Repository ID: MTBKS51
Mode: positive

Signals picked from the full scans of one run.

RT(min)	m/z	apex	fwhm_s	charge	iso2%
16.21	456.428	6.3e1	9	-	-
16.21	143.958	6.3e1	10	-	-
16.21	660.471	6.1e1	7	-	-
16.21	499.492	6.1e1	11	-	-
16.21	696.603	6.1e1	5	-	-
16.21	457.331	5.4e1	9	-	-
16.21	420.349	5.2e1	6	-	-
16.21	365.283	5.1e1	14	-	-
16.21	223.988	4.4e1	6	-	-
16.21	678.237	3.4e1	4	-	-
16.22	544.460	1.2e2	14	-	-
16.22	478.422	1.2e2	9	-	-
16.22	505.430	1.0e2	22	-	-
16.22	437.371	9.1e1	3	-	-
16.22	541.428	7.3e1	7	-	-
16.22	514.411	6.8e1	5	-	-
16.22	393.310	5.7e1	9	-	-
16.22	663.442	5.2e1	6	-	-
16.22	718.683	4.1e1	7	-	-
16.22	689.657	3.8e1	5	-	-
16.23	658.490	1.2e2	6	-	-
16.23	603.540	1.1e2	4	-	-
16.23	599.497	8.6e1	8	-	-
16.23	425.362	7.9e1	14	-	-
16.23	451.374	7.9e1	3	-	-
16.23	702.659	5.8e1	13	-	-
16.23	399.281	5.7e1	4	-	-
16.24	646.598	1.2e2	14	1	-
16.24	676.634	8.9e1	5	-	-
16.24	668.594	7.3e1	6	-	-
16.24	217.103	5.9e1	22	-	-
16.24	672.494	5.5e1	5	-	-
16.24	751.500	4.3e1	8	-	-
16.24	427.382	4.2e1	5	-	-
16.24	382.324	3.6e1	5	-	-
16.24	596.580	1.4e2	8	-	-
16.24	630.570	1.4e2	22	-	-
16.24	598.507	1.2e2	7	-	-
16.24	487.365	1.2e2	54	-	-
16.24	479.415	1.0e2	25	-	-
16.24	481.430	9.7e1	7	-	-
16.24	660.609	8.8e1	5	-	-
16.24	700.528	7.7e1	6	-	-
16.24	515.411	7.4e1	12	-	-
16.24	349.275	6.5e1	8	-	-
16.24	555.435	5.9e1	5	-	-
16.24	103.957	5.5e1	84	-	-
16.25	396.327	1.4e2	25	-	-
16.25	674.624	9.4e1	5	-	-
16.25	635.596	8.0e1	3	-	-
16.25	368.305	5.5e1	15	-	-
16.25	675.617	5.2e1	7	-	-
16.25	706.684	4.3e1	3	-	-
16.25	284.911	3.8e1	4	-	-
16.25	747.533	3.7e1	5	-	-
16.25	774.573	3.6e1	4	-	-
16.26	529.411	1.4e2	19	-	-
16.26	523.481	1.4e2	2	-	-
16.26	410.345	1.3e2	9	-	-
16.26	488.393	7.5e1	24	-	-
16.26	663.614	7.2e1	4	-	-
16.26	642.191	7.0e1	4	1	52
16.26	402.290	5.6e1	8	-	-
16.26	412.367	5.0e1	6	-	-
16.26	434.352	4.7e1	7	-	-
16.26	705.494	4.3e1	4	-	-
16.26	500.508	3.7e1	3	-	-
16.27	628.540	1.3e2	14	-	-
16.27	589.509	1.2e2	3	-	-
16.27	575.513	1.2e2	12	-	-
16.27	512.396	1.2e2	41	-	-
16.27	507.450	1.0e2	10	-	-
16.27	447.349	8.4e1	9	-	-
16.27	453.389	8.3e1	5	-	-
16.27	514.415	6.2e1	9	-	-
16.27	583.461	5.4e1	4	-	-
16.27	921.682	4.5e1	6	-	-
16.27	729.606	3.9e1	5	-	-
16.28	697.413	1.4e2	4	1	-
16.28	335.272	1.3e2	65	-	-
16.28	601.502	1.1e2	5	-	-
16.28	670.572	9.8e1	5	-	-
16.28	640.570	9.5e1	3	-	-
16.28	676.641	9.0e1	7	-	-
16.28	499.386	9.0e1	25	-	-
16.28	555.542	8.7e1	11	-	-
16.28	559.462	8.4e1	5	-	-
16.28	664.654	6.4e1	4	-	-
16.28	533.351	5.6e1	5	-	-
16.28	472.364	4.8e1	7	-	-
16.28	402.281	4.2e1	6	-	-
16.28	834.603	4.2e1	7	-	-
16.28	338.333	4.2e1	4	-	-
16.28	417.295	3.5e1	4	-	-
16.29	571.461	1.0e2	2	-	-
16.29	501.383	8.5e1	6	-	-
16.29	623.590	8.2e1	4	-	-
16.29	497.462	8.1e1	6	-	-
16.29	585.479	6.9e1	6	-	-
16.30	616.445	7.5e1	17	-	-
16.30	649.613	6.5e1	2	-	-
16.30	355.284	5.7e1	3	-	-
16.30	617.442	5.5e1	4	-	-
16.30	659.615	4.1e1	3	-	-
16.30	410.339	1.4e2	5	-	-
16.30	558.475	1.2e2	6	-	-
16.30	586.506	1.1e2	4	-	-
16.30	624.612	1.0e2	13	-	-
16.30	645.228	8.0e1	5	-	-
16.30	631.578	6.4e1	8	-	-
16.30	313.231	5.4e1	3	-	-
16.30	140.996	4.4e1	12	-	-
16.30	605.419	4.0e1	3	-	-
16.30	195.124	3.8e1	9	-	-
16.31	689.257	8.8e1	3	1	-
16.31	672.245	7.7e1	4	-	-
16.31	637.243	5.5e1	5	-	-
16.31	486.378	5.4e1	3	-	-
16.31	1229.521	5.1e1	3	-	-
16.31	677.233	4.4e1	3	-	-
16.31	514.516	4.0e1	4	-	-
16.32	673.261	1.3e2	5	1	-
16.32	638.254	1.1e2	5	-	-
16.32	1235.502	9.9e1	4	-	-
16.32	569.562	9.5e1	15	-	-
16.32	663.199	9.4e1	5	-	-
16.32	621.251	9.4e1	6	3	-
16.32	450.384	8.2e1	3	-	-
16.32	626.528	8.0e1	3	-	-
16.32	654.249	6.6e1	5	-	-
16.32	969.633	5.9e1	6	-	-
16.32	692.665	5.7e1	4	-	-
16.32	646.247	5.2e1	3	-	-
16.32	1262.507	5.1e1	3	-	-
16.32	639.630	5.1e1	5	-	-
16.33	571.450	1.1e2	4	-	-
16.33	589.521	1.0e2	11	-	-
16.33	476.411	7.9e1	4	-	-
16.33	678.250	7.6e1	7	-	-
16.33	687.237	6.5e1	3	-	-
16.33	469.345	6.3e1	4	-	-
16.33	659.602	6.2e1	5	-	-
16.33	701.255	5.7e1	4	-	-
16.33	397.327	5.4e1	5	-	-
16.33	648.297	4.4e1	3	-	-
16.33	934.682	4.0e1	4	-	-
16.33	775.169	3.8e1	4	-	-
16.34	519.452	8.8e1	3	-	-
16.34	964.687	7.9e1	6	-	-
16.34	609.037	7.0e1	5	-	-
16.34	460.364	6.6e1	6	-	-
16.34	513.509	5.6e1	4	-	-
16.34	597.591	5.2e1	9	-	-
16.34	662.193	4.4e1	4	-	-
16.35	920.653	1.3e2	9	1	-
16.35	584.483	9.8e1	4	-	-
16.35	483.452	8.1e1	4	-	-
16.35	393.303	5.4e1	6	-	-
16.35	500.493	4.7e1	7	-	-
16.35	352.299	4.6e1	4	-	-
16.35	680.677	4.2e1	5	-	-
16.35	485.368	1.1e2	6	-	-
16.35	425.367	8.2e1	10	-	-
16.35	599.499	7.2e1	5	-	-
16.35	663.638	4.5e1	3	-	-
16.35	584.594	4.3e1	10	-	-
16.36	926.573	1.1e2	5	1	-
16.36	502.405	9.0e1	8	-	-
16.36	747.549	5.3e1	4	-	-
16.36	363.279	4.9e1	6	-	-
16.36	651.643	4.1e1	7	-	-
16.36	706.686	3.8e1	7	-	-
16.37	656.555	1.2e2	8	-	-
16.37	521.458	1.2e2	5	-	-
16.37	617.561	9.6e1	12	-	-
16.37	450.390	9.3e1	8	-	-
16.37	925.605	8.8e1	7	-	-
16.37	666.644	7.1e1	2	-	-
16.37	368.302	5.3e1	6	-	-
16.37	934.669	4.8e1	7	-	-
16.37	641.543	4.6e1	3	-	-
16.37	714.531	4.2e1	3	-	-
16.37	679.657	4.0e1	9	-	-
16.38	512.396	1.2e2	41	-	-
16.38	584.473	1.1e2	4	-	-
16.38	519.446	9.1e1	7	-	-
16.38	629.548	7.7e1	5	-	-
16.38	439.379	7.2e1	13	-	-
16.38	501.397	7.0e1	6	-	-
16.38	541.428	6.9e1	10	-	-
16.38	897.561	5.2e1	4	-	-
16.38	353.278	4.6e1	6	-	-
16.38	359.228	3.4e1	4	-	-
16.39	492.439	1.3e2	7	-	-
16.39	468.367	9.8e1	4	-	-
16.39	545.448	9.7e1	6	-	-
16.39	527.420	9.6e1	8	-	-
16.39	583.578	8.4e1	18	-	-
16.39	473.354	8.0e1	10	-	-
16.39	471.349	6.4e1	7	-	-
16.39	217.105	6.1e1	3	-	-
16.39	385.280	5.8e1	10	-	-
16.39	381.320	4.7e1	6	-	-
16.39	688.497	4.6e1	5	-	-
16.39	891.650	4.1e1	4	-	-
16.39	494.791	3.5e1	4	-	-
16.40	837.564	1.4e2	7	1	-
16.40	509.465	1.3e2	18	-	-
16.40	498.384	1.3e2	36	-	-
16.40	563.516	1.2e2	4	-	-
16.40	881.585	1.1e2	7	1	-
16.40	539.512	1.1e2	15	-	-
16.40	478.416	1.1e2	14	-	-
16.40	491.402	1.0e2	3	-	-
16.40	377.288	9.1e1	12	-	-
16.40	587.500	9.0e1	3	-	-
16.40	367.304	7.8e1	12	-	-
16.40	102.079	7.6e1	4	-	-
16.40	408.349	7.0e1	12	-	-
16.40	638.526	5.5e1	5	-	-
16.40	542.551	4.8e1	5	-	-
16.41	648.615	1.3e2	53	-	-
16.41	647.605	9.0e1	11	-	-
16.41	499.384	8.9e1	7	-	-
16.41	638.629	7.9e1	15	-	-
16.41	484.481	6.2e1	4	-	-
16.41	890.659	5.2e1	6	-	-
16.41	921.683	5.2e1	4	-	-
16.41	705.651	4.0e1	4	-	-
16.41	674.620	8.9e1	13	1	-
16.41	846.628	6.2e1	8	1	-
16.41	429.310	5.2e1	4	-	-
16.41	665.641	4.9e1	6	-	-
16.41	625.604	4.7e1	3	-	-
16.42	535.479	1.4e2	23	-	-
16.42	646.591	1.2e2	5	-	-
16.42	553.519	1.1e2	6	-	-
16.42	650.626	1.1e2	6	-	-
16.42	512.399	1.1e2	3	-	-
16.42	391.282	1.0e2	10	-	-
16.42	495.445	9.5e1	10	-	-
16.42	660.616	9.4e1	11	-	-
16.42	513.400	8.9e1	8	-	-
16.42	419.336	7.1e1	5	-	-
16.42	354.279	6.7e1	5	-	-
16.42	352.291	5.9e1	13	-	-
16.42	412.376	5.0e1	13	-	-
16.42	619.420	4.6e1	3	-	-
16.42	407.329	4.4e1	8	-	-
16.42	402.286	4.1e1	4	-	-
16.42	406.337	4.1e1	11	-	-
16.42	500.505	3.8e1	3	-	-
16.43	575.499	1.3e2	5	-	-
16.43	553.526	1.1e2	9	-	-
16.43	477.395	1.0e2	30	-	-
16.43	690.650	7.4e1	7	-	-
16.43	489.401	6.7e1	4	-	-
16.43	421.335	6.4e1	7	-	-
16.43	217.104	5.7e1	5	-	-
16.43	417.293	4.8e1	5	-	-
16.43	433.336	4.7e1	6	-	-
16.43	420.343	4.3e1	6	-	-
16.44	789.582	1.4e2	10	1	-
16.44	619.559	1.3e2	5	-	-
16.44	557.451	1.1e2	3	-	-
16.44	730.442	1.0e2	4	-	-
16.44	449.369	9.4e1	22	-	-
16.44	802.595	7.5e1	11	1	-
16.44	668.583	7.5e1	6	-	-
16.44	533.361	7.1e1	6	-	-
16.44	838.578	6.8e1	6	-	-
16.44	486.384	6.0e1	4	-	-
16.44	527.515	4.9e1	5	-	-
16.44	556.565	4.8e1	20	-	-
16.44	412.368	4.8e1	5	-	-
16.45	445.315	1.4e2	8	-	-
16.45	438.371	1.3e2	5	-	-
16.45	607.572	1.1e2	4	-	-
16.45	644.580	1.1e2	7	-	-
16.45	545.454	1.1e2	11	-	-
16.45	688.635	7.7e1	3	-	-
16.45	689.527	5.4e1	6	-	-
16.45	765.478	5.2e1	3	-	-
16.45	704.503	4.9e1	5	-	-
16.45	514.515	4.8e1	4	-	-
16.45	195.121	3.9e1	10	-	-
16.45	365.281	3.8e1	6	-	-
16.46	633.579	1.0e2	4	-	-
16.46	543.430	1.0e2	6	-	-
16.46	533.469	9.1e1	4	-	-
16.46	652.648	7.0e1	11	-	-
16.46	336.292	6.7e1	4	-	-
16.46	809.516	6.4e1	6	-	-
16.46	686.523	6.2e1	5	-	-
16.46	489.321	6.1e1	6	-	-
16.46	752.500	3.4e1	4	-	-
16.46	577.521	1.3e2	14	-	-
16.46	424.359	1.3e2	8	-	-
16.46	601.494	1.2e2	7	-	-
16.46	626.530	1.1e2	5	-	-
16.46	437.365	8.8e1	20	-	-
16.46	540.427	7.7e1	2	-	-
16.46	377.295	7.4e1	4	-	-
16.46	484.475	7.3e1	5	-	-
16.46	429.305	7.2e1	19	-	-
16.46	448.368	7.0e1	13	-	-
16.46	541.534	5.7e1	8	-	-
16.46	426.388	5.4e1	4	-	-
16.46	392.300	5.3e1	3	-	-
16.46	409.343	5.0e1	8	-	-
16.46	625.621	4.5e1	9	-	-
16.46	149.025	4.2e1	6	-	-
16.46	472.373	3.9e1	6	-	-
16.47	749.512	1.4e2	10	-	-
16.47	573.455	1.4e2	4	-	-
16.47	423.341	1.0e2	11	-	-
16.47	380.315	9.6e1	26	-	-
16.47	724.618	4.4e1	4	-	-
16.47	458.349	4.0e1	15	-	-
16.47	500.496	3.8e1	3	-	-
16.48	603.526	1.4e2	6	-	-
16.48	662.611	1.3e2	5	-	-
16.48	542.429	1.3e2	5	-	-
16.48	521.465	9.7e1	5	-	-
16.48	676.633	9.4e1	10	-	-
16.48	517.432	8.5e1	8	-	-
16.48	555.436	8.1e1	4	-	-
16.48	497.466	8.0e1	7	-	-
16.48	367.304	7.0e1	3	-	-
16.48	638.541	5.7e1	4	-	-
16.48	389.273	4.7e1	6	-	-
16.48	102.093	3.6e1	6	-	-
16.49	636.607	1.4e2	8	1	-
16.49	616.555	1.4e2	10	-	-
16.49	632.579	1.4e2	3	-	-
16.49	749.520	1.3e2	10	-	-
16.49	600.522	1.2e2	4	-	-
16.49	619.566	1.2e2	12	-	-
16.49	519.448	9.8e1	5	-	-
16.49	624.618	9.5e1	7	-	-
16.49	543.424	9.2e1	6	-	-
16.49	415.290	6.7e1	15	-	-
16.49	500.406	6.3e1	6	-	-
16.49	394.336	6.0e1	5	-	-
16.49	217.100	5.8e1	4	-	-
16.49	446.334	5.5e1	5	-	-
16.49	215.122	3.7e1	11	-	-
16.50	622.605	1.4e2	5	-	-
16.50	556.432	1.3e2	9	-	-
16.50	521.461	1.2e2	6	-	-
16.50	571.446	1.2e2	3	-	-
16.50	584.478	1.2e2	5	-	-
16.50	746.542	1.0e2	25	-	-
16.50	527.413	9.5e1	5	-	-
16.50	443.323	9.0e1	23	-	-
16.50	765.491	7.2e1	3	-	-
16.50	355.288	6.1e1	28	-	-
16.50	679.664	4.3e1	4	-	-
16.50	741.622	4.0e1	5	-	-
16.51	523.480	1.3e2	11	-	-
16.51	642.551	1.2e2	5	-	-
16.51	581.563	1.2e2	6	-	-
16.51	559.454	1.0e2	3	-	-
16.51	491.415	9.8e1	6	-	-
16.51	683.551	7.8e1	4	-	-
16.51	436.369	7.8e1	10	-	-
16.51	688.641	7.1e1	11	-	-
16.51	501.392	6.6e1	5	-	-
16.51	474.384	6.4e1	4	-	-
16.51	313.230	5.7e1	12	-	-
16.51	433.340	5.3e1	16	-	-
16.51	469.283	5.0e1	4	-	-
16.51	706.474	4.7e1	5	-	-
16.51	706.680	4.6e1	4	-	-
16.51	680.568	4.5e1	3	-	-
16.51	596.584	1.4e2	13	-	-
16.51	531.421	1.3e2	4	-	-
16.51	621.589	1.0e2	6	-	-
16.51	493.430	9.1e1	3	-	-
16.51	653.532	7.9e1	4	-	-
16.51	422.359	6.2e1	10	-	-
16.51	349.283	4.0e1	14	-	-
16.51	139.987	3.9e1	9	-	-
16.51	716.691	3.8e1	4	-	-
16.52	591.537	1.3e2	14	-	-
16.52	575.503	1.2e2	4	-	-
16.52	479.413	1.1e2	14	-	-
16.52	533.461	9.9e1	9	-	-
16.52	690.647	9.9e1	13	-	-
16.52	503.408	8.1e1	7	-	-
16.52	726.609	7.6e1	4	-	-
16.52	655.538	7.5e1	8	-	-
16.52	688.495	7.4e1	4	-	-
16.52	367.297	7.0e1	6	-	-
16.52	715.566	6.6e1	6	-	-
16.52	460.359	5.7e1	10	-	-
16.52	486.376	5.4e1	6	-	-
16.53	379.294	1.3e2	64	-	-
16.53	492.431	1.3e2	5	-	-
16.53	600.444	8.3e1	4	-	-
